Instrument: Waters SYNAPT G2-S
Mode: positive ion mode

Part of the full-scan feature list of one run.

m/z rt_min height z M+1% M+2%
301.0753 2.04 5.7e2 - - -
157.0836 2.12 2.1e3 - - -
347.1668 2.12 1.1e3 - - -
213.1092 2.18 2.2e3 - - -
258.0183 2.18 1.9e3 - - -
133.0865 2.26 3.2e3 - - -
267.1201 2.26 1.5e3 - - -
197.9170 2.26 5.2e2 - - -
245.1360 2.32 3.2e3 - - -
195.0997 2.32 1.2e3 - - -
782.3859 2.32 6.9e2 - - -
849.8275 2.40 1.4e3 - - -
221.1385 2.46 1.3e3 - - -
171.0996 2.46 1.1e3 - - -
283.1145 2.51 9.6e2 - - -
119.0890 2.51 3.0e2 - - -
188.0726 2.59 3.4e3 - - -
123.0811 2.59 2.6e3 - - -
125.9866 2.59 7.6e2 - - -
103.9562 2.59 5.5e2 - - -
138.9640 2.59 4.9e2 - - -
241.8830 2.59 4.5e2 - - -
149.9542 2.59 2.3e2 - - -
766.3816 2.65 8.0e2 - - -
192.9313 2.65 5.1e2 - - -
246.8939 2.65 4.1e2 - - -
754.3651 2.65 4.0e2 - - -
185.9276 2.65 2.6e2 - - -
133.0650 2.65 2.3e2 - - -
210.1134 2.73 3.7e2 - - -
140.9904 2.73 2.7e2 - - -
188.0190 2.73 2.3e2 - - -
225.0442 2.79 1.9e3 - - -
209.9386 2.79 6.0e2 - - -
251.9029 2.79 4.2e2 - - -
170.0968 2.87 9.4e2 - - -
124.9647 2.87 3.7e2 - - -
134.9424 2.87 2.4e2 - - -
307.0824 2.87 2.2e2 - - -
391.1925 2.93 8.9e2 - - -
270.9105 2.93 5.3e2 - - -
605.8619 2.93 2.9e2 - - -
251.1251 2.98 1.8e3 - - -
303.1769 2.98 1.4e3 - - -
215.8884 2.98 6.4e2 - - -
307.1522 2.98 5.8e2 - - -
161.0963 2.98 4.6e2 - - -
158.1177 2.98 3.3e2 - - -
261.1299 2.98 2.7e2 - - -
584.1993 2.98 2.2e2 - - -
116.9733 3.06 5.1e2 - - -
439.1662 3.06 4.7e2 - - -
279.8662 3.06 4.5e2 - - -
205.0828 3.06 4.0e2 - - -
108.9619 3.06 3.8e2 - - -
241.8864 3.06 3.7e2 - - -
210.9397 3.06 2.9e2 - - -
152.9229 3.06 2.1e2 - - -
849.3378 3.12 9.5e2 - - -
317.1561 3.12 6.2e2 - - -
782.2820 3.12 6.1e2 - - -
217.8600 3.12 3.2e2 - - -
288.9177 3.12 3.1e2 - - -
195.9297 3.12 2.7e2 - - -
223.0945 3.20 1.7e3 - - -
285.1315 3.20 6.9e2 - - -
242.8900 3.20 6.3e2 - - -
236.1659 3.20 5.6e2 - - -
213.8889 3.20 4.4e2 - - -
185.8868 3.20 2.9e2 - - -
780.5899 3.26 2.4e3 - - -
347.2026 3.26 2.1e3 1 18 -
650.6606 3.26 1.2e3 - - -
191.9318 3.26 6.0e2 - - -
209.9424 3.26 5.8e2 - - -
781.1876 3.26 5.3e2 - - -
140.9955 3.26 4.7e2 - - -
291.8604 3.26 3.4e2 - - -
221.1616 3.26 2.5e2 - - -
286.9207 3.34 1.1e3 - - -
385.8372 3.34 2.7e2 - - -
267.1339 3.34 2.5e2 - - -
271.1508 3.40 1.0e3 - - -
243.9002 3.40 3.2e2 - - -
292.8570 3.40 2.7e2 - - -
830.2413 3.40 2.0e2 - - -
182.9636 3.40 2.0e2 - - -
238.9370 3.40 1.7e2 - - -
137.9648 3.45 4.3e2 - - -
144.9935 3.45 3.1e2 - - -
218.8673 3.45 2.3e2 - - -
251.8986 3.45 2.2e2 - - -
391.2297 3.53 1.3e3 - - -
118.0654 3.53 8.3e2 - - -
135.9925 3.53 5.8e2 - - -
243.8842 3.53 5.1e2 - - -
206.9475 3.53 4.0e2 - - -
248.9033 3.53 2.9e2 - - -
177.9023 3.53 2.6e2 - - -
282.2218 3.53 2.6e2 - - -
262.8557 3.53 2.1e2 - - -
439.1698 3.59 1.9e3 - - -
301.0774 3.59 4.7e2 - - -
215.9801 3.59 2.5e2 - - -
258.8855 3.59 2.5e2 - - -
165.9224 3.59 2.4e2 - - -
230.8889 3.59 2.3e2 - - -
105.9635 3.59 2.2e2 - - -
101.9771 3.59 1.8e2 - - -
243.1202 3.67 1.4e3 - - -
308.8673 3.67 3.0e2 - - -
219.8968 3.67 3.0e2 - - -
110.9606 3.67 2.3e2 - - -
211.9269 3.67 1.9e2 - - -
197.9171 3.73 6.4e2 - - -
771.2828 3.73 5.4e2 - - -
270.8890 3.73 4.7e2 - - -
250.9549 3.73 3.1e2 - - -
153.9131 3.73 2.5e2 - - -
113.9408 3.73 2.4e2 - - -
192.9486 3.81 1.7e3 - - -
250.8997 3.81 1.6e3 - - -
223.0937 3.81 1.1e3 - - -
196.9128 3.81 6.8e2 - - -
247.8859 3.81 4.8e2 - - -
405.2092 3.81 4.3e2 - - -
509.2928 3.81 3.8e2 - - -
365.1063 3.81 3.4e2 - - -
168.9186 3.81 3.3e2 - - -
285.8786 3.81 2.0e2 - - -
149.9524 3.81 1.6e2 - - -
184.8852 3.86 1.3e3 1 17 -
197.9137 3.86 8.9e2 - - -
179.9175 3.86 7.7e2 - - -
317.1947 3.86 5.1e2 - - -
214.9178 3.86 4.9e2 - - -
270.9066 3.86 4.9e2 - - -
127.9792 3.86 2.3e2 - - -
263.9045 3.86 2.1e2 - - -
149.9267 3.86 1.9e2 - - -
100.9574 3.92 2.5e3 1 9 -
512.9109 3.92 6.1e2 3 85 -
365.1038 3.92 5.7e2 - - -
116.9755 3.92 5.6e2 - - -
288.9215 3.92 3.2e2 - - -
128.9717 3.92 2.7e2 - - -
234.8632 3.92 2.3e2 - - -
109.9693 3.92 1.9e2 - - -
435.2538 4.00 1.2e3 - - -
209.9403 4.00 6.4e2 - - -
222.9596 4.00 5.7e2 - - -
156.0423 4.00 4.8e2 - - -
112.9674 4.00 4.3e2 - - -
140.9919 4.00 4.0e2 - - -
249.1111 4.00 2.8e2 - - -
193.9309 4.06 3.8e2 - - -
247.8913 4.06 3.4e2 - - -
288.8629 4.06 3.3e2 - - -
783.2819 4.06 2.4e2 - - -
116.9512 4.06 2.3e2 - - -
109.9598 4.06 1.8e2 - - -
241.0682 4.14 1.9e3 - - -
125.9867 4.14 1.1e3 - - -
265.1408 4.14 3.7e2 - - -
178.1228 4.14 2.5e2 - - -
208.9438 4.19 3.0e3 - - -
191.9404 4.19 2.3e3 - - -
236.9385 4.19 2.2e3 - - -
117.9353 4.19 1.3e3 - - -
740.7015 4.19 8.2e2 - - -
102.0136 4.19 6.6e2 - - -
149.0235 4.19 2.1e2 - - -
173.9607 4.19 1.9e2 - - -
290.8579 4.27 1.5e3 - - -
361.2191 4.27 6.2e2 - - -
101.9404 4.27 4.7e2 - - -
213.8862 4.27 4.4e2 - - -
182.0581 4.27 3.2e2 - - -
140.9960 4.27 3.2e2 - - -
171.1496 4.33 9.0e2 - - -
771.2954 4.33 5.0e2 - - -
277.1027 4.39 2.3e3 - - -
475.1463 4.39 1.9e3 - - -
157.0856 4.39 1.8e3 - - -
271.0853 4.39 9.2e2 - - -
124.9912 4.39 8.3e2 - - -
253.1047 4.39 8.3e2 - - -
477.1438 4.39 7.7e2 - - -
830.2413 4.39 2.7e2 - - -
833.2477 4.39 2.0e2 - - -
110.9770 4.39 1.9e2 - - -
133.9753 4.39 1.8e2 - - -
413.2652 4.47 2.8e3 1 22 -
141.9717 4.47 1.9e3 - - -
257.1352 4.47 1.3e3 - - -
153.0229 4.47 1.1e3 - - -
156.9912 4.47 6.5e2 - - -
414.2743 4.47 3.7e2 - - -
195.1206 4.47 2.4e2 - - -
236.1671 4.47 2.0e2 - - -
